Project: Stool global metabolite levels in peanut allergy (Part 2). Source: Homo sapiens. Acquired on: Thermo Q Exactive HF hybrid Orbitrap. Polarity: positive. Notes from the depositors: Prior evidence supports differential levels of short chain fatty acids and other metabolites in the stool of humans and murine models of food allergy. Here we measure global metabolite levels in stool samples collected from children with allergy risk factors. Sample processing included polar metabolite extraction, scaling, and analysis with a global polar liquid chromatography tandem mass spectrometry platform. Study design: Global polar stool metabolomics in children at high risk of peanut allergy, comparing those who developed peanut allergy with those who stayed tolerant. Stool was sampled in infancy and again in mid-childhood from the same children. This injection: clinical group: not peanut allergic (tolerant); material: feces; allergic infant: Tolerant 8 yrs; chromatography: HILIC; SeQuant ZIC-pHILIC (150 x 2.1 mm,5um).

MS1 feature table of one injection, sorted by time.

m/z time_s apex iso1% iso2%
272.1229 500 2.0e5 - -
345.2479 500 1.8e5 - -
260.1125 500 1.5e5 - -
182.0369 500 1.5e5 - -
107.8809 500 1.4e5 - -
203.1392 501 7.1e5 - -
236.0655 501 5.8e5 - -
290.1412 501 4.4e5 - -
196.0709 501 3.1e5 - -
303.1535 501 3.1e5 - -
138.0491 501 2.9e5 - -
100.0763 501 2.3e5 - -
184.0724 501 2.3e5 - -
197.0917 501 1.6e5 - -
113.0005 501 1.5e5 - -
254.1020 501 1.5e5 - -
174.1239 501 1.4e5 - -
288.2270 501 1.4e5 - -
345.2515 501 1.3e5 - -
237.0892 501 1.2e5 - -
274.1410 501 1.1e5 - -
188.0713 502 5.2e5 17 -
227.1147 502 4.8e5 - -
86.0971 502 4.5e5 - -
287.0792 502 3.5e5 - -
113.0001 502 3.5e5 - -
144.1024 502 3.4e5 - -
89.0797 502 2.7e5 - -
272.1255 502 2.3e5 - -
175.0717 502 2.2e5 - -
218.1133 502 2.1e5 - -
297.1430 502 2.0e5 - -
229.1194 502 1.6e5 - -
214.0900 502 1.6e5 - -
155.0692 502 1.4e5 - -
258.0975 502 1.4e5 - -
269.1146 502 1.3e5 - -
395.1538 502 1.2e5 - -
240.0879 502 1.2e5 - -
285.1441 502 1.2e5 - -
135.0280 502 1.2e5 - -
164.0921 504 6.5e5 - -
258.1095 504 5.5e5 - -
213.1242 504 3.0e5 - -
139.0585 504 2.9e5 - -
114.0553 504 2.6e5 - -
332.1797 504 2.2e5 - -
287.0823 504 2.0e5 - -
144.0774 504 1.7e5 - -
273.1430 504 1.5e5 - -
146.0817 504 1.4e5 - -
145.1198 504 1.3e5 - -
236.1829 504 1.3e5 - -
291.0825 504 1.1e5 - -
258.1072 505 4.9e5 - -
196.0723 505 2.5e5 - -
160.0603 505 2.3e5 - -
204.0336 505 2.1e5 - -
133.1059 505 1.5e5 - -
269.1118 505 1.4e5 - -
213.1222 505 1.4e5 - -
195.1128 505 1.3e5 - -
295.1304 505 1.3e5 - -
237.0907 505 1.2e5 - -
342.1379 507 5.6e5 - -
332.1833 507 2.0e5 - -
346.1959 507 1.7e5 - -
166.0868 507 1.4e5 - -
191.0485 507 1.3e5 - -
126.0555 507 1.2e5 - -
278.1250 507 1.2e5 - -
284.0726 507 1.2e5 - -
184.0714 507 1.1e5 - -
272.1328 508 7.0e5 11 -
272.1350 508 5.7e5 14 -
301.1491 508 2.7e5 - -
260.1478 508 2.6e5 - -
326.1465 508 2.4e5 - -
158.0584 508 2.0e5 - -
194.1023 508 2.0e5 - -
196.0615 508 1.9e5 - -
295.1272 508 1.8e5 - -
169.5949 508 1.6e5 - -
97.0291 508 1.6e5 - -
100.0514 508 1.5e5 - -
300.1277 508 1.4e5 - -
294.1201 508 1.4e5 - -
150.0765 508 1.2e5 - -
198.0225 510 5.3e5 - -
227.1129 510 3.8e5 - -
175.0794 510 2.7e5 - -
160.0609 510 2.3e5 - -
144.0661 510 2.3e5 - -
174.0764 510 1.9e5 - -
243.1215 510 1.9e5 - -
173.0423 510 1.9e5 - -
294.1168 510 1.5e5 - -
140.0822 510 1.5e5 - -
245.1849 510 1.3e5 - -
145.0499 510 1.2e5 - -
178.0712 510 1.1e5 - -
146.9806 510 1.1e5 - -
221.0962 511 6.9e5 - -
218.1029 511 5.3e5 - -
129.1028 511 2.9e5 - -
260.1506 511 2.6e5 - -
301.1521 511 2.2e5 - -
156.0774 511 2.2e5 - -
322.1743 511 1.8e5 - -
100.0511 511 1.7e5 - -
243.1239 511 1.7e5 - -
190.0717 511 1.6e5 - -
218.1147 511 1.5e5 - -
213.0975 511 1.5e5 - -
259.1277 511 1.5e5 - -
163.1334 511 1.4e5 - -
195.1132 511 1.3e5 - -
331.1019 511 1.2e5 - -
245.1873 511 1.2e5 - -
114.0667 512 2.5e5 - -
204.1338 512 1.7e5 - -
241.1281 512 1.5e5 - -
282.0448 512 1.2e5 - -
186.1133 514 1.8e5 - -
186.1124 515 1.7e5 - -
112.0511 516 6.3e5 - -
204.1236 516 2.9e5 - -
190.1080 516 2.5e5 - -
223.1014 516 2.2e5 - -
290.1217 516 2.0e5 - -
186.0880 516 1.7e5 - -
192.1064 516 1.7e5 - -
345.1287 516 1.6e5 - -
190.0717 516 1.5e5 - -
228.0879 516 1.4e5 - -
255.1088 516 1.3e5 - -
160.0612 516 1.3e5 - -
322.1780 516 1.2e5 - -
153.0412 518 3.2e5 - -
228.0859 518 2.2e5 - -
213.0993 518 2.1e5 - -
90.0557 518 2.0e5 - -
180.0874 518 1.6e5 - -
270.0958 518 1.5e5 - -
246.0986 518 1.4e5 - -
206.1396 518 1.2e5 - -
263.1126 518 1.2e5 - -
261.1253 518 1.2e5 - -
197.0926 518 1.2e5 - -
205.1188 519 6.6e5 - -
290.1248 519 2.0e5 - -
133.0611 519 1.9e5 - -
261.1223 519 1.6e5 - -
256.1167 519 1.5e5 - -
345.1327 519 1.5e5 - -
100.0765 519 1.3e5 - -
241.1308 519 1.3e5 - -
176.1288 519 1.2e5 - -
255.1062 519 1.2e5 - -
290.0819 520 4.6e5 - -
182.0679 520 2.3e5 - -
204.1239 520 2.1e5 - -
214.0912 520 1.7e5 - -
244.1304 521 2.1e5 - -
289.1406 523 5.4e5 - -
173.0562 523 5.3e5 - -
258.1824 523 4.8e5 12 -
240.0969 523 2.9e5 - -
194.1028 523 2.6e5 - -
310.1513 523 1.7e5 - -
333.1097 523 1.7e5 - -
190.1075 523 1.6e5 - -
270.0987 523 1.6e5 - -
204.6034 523 1.5e5 - -
310.1482 523 1.5e5 - -
259.1303 523 1.5e5 - -
256.1194 523 1.4e5 - -
257.1313 523 1.1e5 - -
240.0990 524 2.8e5 - -
244.1280 524 2.2e5 - -
158.0452 524 2.1e5 - -
133.0615 524 1.6e5 - -
333.1136 524 1.5e5 - -
210.0769 524 1.4e5 - -
305.0824 524 1.4e5 - -
195.1132 524 1.2e5 - -
144.6185 524 1.2e5 - -
234.0976 526 5.4e5 9 -
258.1803 526 4.4e5 13 -
81.0455 526 3.6e5 - -
158.0455 526 1.8e5 - -
122.0718 526 1.7e5 - -
213.0949 526 1.4e5 - -
329.0860 527 2.4e5 - -
257.1230 527 1.8e5 - -
283.1275 527 1.5e5 - -
127.0771 527 1.1e5 - -
329.0827 529 2.9e5 - -
257.1257 529 2.0e5 - -
139.0183 529 1.8e5 - -
127.0247 529 1.5e5 - -
283.1302 529 1.5e5 - -
203.1031 530 6.1e5 - -
234.0982 530 3.9e5 12 -
171.1132 530 3.2e5 - -
203.1397 530 2.6e5 - -
217.0694 530 2.4e5 - -
259.1388 530 2.3e5 - -
159.0659 530 1.7e5 - -
199.0690 530 1.6e5 - -
235.1122 530 1.6e5 - -
174.1129 531 6.4e5 - -
189.0762 531 2.9e5 - -
198.0768 531 1.6e5 - -
312.1304 531 1.5e5 - -
217.0677 531 1.4e5 - -
281.1145 531 1.4e5 - -
254.1037 531 1.2e5 - -
192.0870 533 4.1e5 - -
259.1414 533 1.7e5 - -
248.6122 534 5.0e5 25 -
231.1047 534 1.5e5 - -
254.1008 534 1.2e5 - -
277.1410 534 1.2e5 - -
225.0862 535 5.1e5 11 -
205.0903 535 1.2e5 - -
281.1116 535 1.2e5 - -
248.6101 537 6.5e5 - -
227.1147 537 4.1e5 14 -
130.1129 537 3.5e5 - -
224.1138 537 2.6e5 - -
165.0761 537 1.6e5 - -
290.1360 537 1.4e5 - -
225.0877 538 4.5e5 - -
144.9826 538 3.0e5 - -
180.0694 538 2.1e5 - -
274.1017 538 1.6e5 - -
214.0818 538 1.3e5 - -
123.0411 538 1.2e5 - -
289.1521 538 1.1e5 - -
130.0593 540 4.9e5 - -
215.1019 540 2.4e5 - -
224.1119 540 1.8e5 - -
274.1045 540 1.6e5 - -
113.0350 541 6.5e5 - -
302.1330 541 5.9e5 - -
227.1127 541 4.5e5 13 -
288.2041 541 4.4e5 - -
118.0630 541 4.3e5 - -
171.0899 541 3.2e5 - -
238.1272 541 2.7e5 - -
242.1009 541 2.6e5 - -
215.1035 541 2.6e5 - -
290.1330 541 1.7e5 - -
163.1334 541 1.5e5 - -
192.0744 541 1.3e5 - -
118.1096 542 6.3e5 - -
242.1034 542 3.3e5 - -
239.1037 542 2.9e5 - -
273.1458 542 2.4e5 - -
131.0837 542 1.7e5 - -
289.1488 542 1.1e5 - -
146.1130 544 7.0e5 - -
302.1358 544 5.7e5 16 -
146.0487 544 4.9e5 - -
130.1136 544 4.8e5 - -
239.1015 544 2.6e5 - -
389.2500 544 1.1e5 - -
239.1378 546 4.1e5 25 -
130.0602 546 3.9e5 - -
198.1971 546 2.7e5 - -
295.1272 546 2.4e5 - -
170.1334 546 2.4e5 - -
119.0837 546 1.9e5 - -
273.1429 546 1.9e5 - -
317.0859 546 1.5e5 - -
118.1001 546 1.4e5 - -
90.0920 546 1.3e5 - -
146.0600 546 1.3e5 - -
386.1475 546 1.3e5 - -
385.1711 546 1.1e5 - -
135.1020 547 6.4e5 - -
222.0970 547 6.4e5 - -
239.1400 547 4.4e5 23 -
238.1296 547 3.3e5 - -
288.2014 547 3.2e5 - -
172.1081 547 3.1e5 - -
361.2461 547 2.4e5 - -
312.1273 547 2.4e5 - -
170.0530 547 2.3e5 - -
127.1233 547 2.3e5 - -
295.1303 547 2.0e5 - -
207.1066 547 2.0e5 - -
374.1634 547 1.9e5 - -
339.1748 547 1.7e5 - -
123.0973 547 1.6e5 - -
171.1494 547 1.6e5 - -
145.6623 547 1.5e5 - -
218.0602 547 1.5e5 - -
183.0770 547 1.3e5 - -
354.2864 547 1.3e5 - -
362.1896 547 1.2e5 - -
240.0986 547 1.2e5 - -
166.0867 547 1.2e5 - -
296.1004 547 1.2e5 - -
77.0919 549 5.2e5 - -
331.2320 549 3.1e5 - -
155.0820 549 2.4e5 - -
275.0938 549 2.0e5 - -
128.0710 549 2.0e5 - -
275.1221 549 2.0e5 - -
442.1947 549 1.9e5 - -
284.1002 549 1.9e5 - -
318.1673 549 1.9e5 - -
123.0969 549 1.1e5 - -
185.0630 549 1.1e5 - -
118.1095 550 5.9e5 - -
247.1299 550 5.0e5 - -
292.1039 550 3.1e5 30 -
147.0786 550 2.9e5 - -
82.0659 550 2.7e5 - -
361.2424 550 2.6e5 - -
130.1126 550 2.2e5 - -
275.0968 550 2.1e5 - -
442.1897 550 2.1e5 - -
146.0173 550 1.7e5 - -
409.1790 550 1.6e5 - -
374.1676 550 1.2e5 - -
90.0919 550 1.2e5 - -
261.1264 550 1.1e5 - -
227.1020 550 1.1e5 - -
118.0640 552 5.9e5 - -
213.0980 552 3.0e5 - -
218.1569 552 2.5e5 - -
314.0830 552 2.3e5 - -
82.0657 552 2.2e5 - -
146.1447 552 1.4e5 - -
164.0672 552 1.3e5 - -
256.0798 552 1.3e5 - -
238.0720 552 1.3e5 - -
118.1088 554 2.0e5 - -
115.0508 554 1.8e5 - -
204.1222 554 1.7e5 - -
146.9805 554 1.5e5 - -
260.1252 555 5.7e5 13 -
359.0924 555 4.4e5 - -
260.1981 555 4.1e5 - -
114.0666 555 4.0e5 - -
247.1277 555 3.8e5 17 -
331.2352 555 3.1e5 - -
187.1084 555 3.0e5 - -
174.1129 555 2.9e5 - -
169.0977 555 2.7e5 - -
284.0973 555 2.5e5 - -
314.0860 555 2.2e5 - -
241.1281 555 2.2e5 - -
194.1031 555 2.1e5 - -
159.1132 555 2.1e5 - -
389.2008 555 1.9e5 - -
399.1455 555 1.8e5 - -
88.0764 555 1.7e5 - -
147.0474 555 1.5e5 - -
305.1258 555 1.5e5 - -
264.1084 555 1.4e5 - -
219.1066 555 1.4e5 - -
238.0697 555 1.4e5 - -
183.0820 555 1.1e5 - -
133.0612 556 6.6e5 - -
260.1228 556 6.0e5 12 -
359.0888 556 4.3e5 - -
116.0480 556 3.8e5 - -
292.1009 556 3.3e5 - -
204.1239 556 2.8e5 - -
164.0743 556 2.5e5 - -
399.1408 556 2.4e5 - -
243.1327 556 2.0e5 - -
333.1090 556 1.9e5 - -
307.1015 556 1.2e5 - -
313.1012 556 1.2e5 - -
273.1067 557 4.4e5 - -
260.1955 557 3.7e5 - -
241.1304 557 3.3e5 - -
278.1219 557 2.1e5 - -
262.1464 557 1.8e5 - -
153.0660 557 1.7e5 - -
143.0706 557 1.3e5 - -
348.0997 557 1.3e5 - -
190.1074 559 6.6e5 11 -
139.0182 559 3.5e5 - -
213.0987 559 3.4e5 - -
203.1020 559 2.2e5 - -
305.1231 559 1.7e5 - -
275.1250 559 1.6e5 - -
333.1132 559 1.6e5 - -
240.0960 559 1.6e5 - -
224.1138 559 1.5e5 - -
283.1282 559 1.5e5 - -
234.0776 559 1.3e5 - -
313.1047 559 1.3e5 - -
182.0928 560 6.7e5 13 -
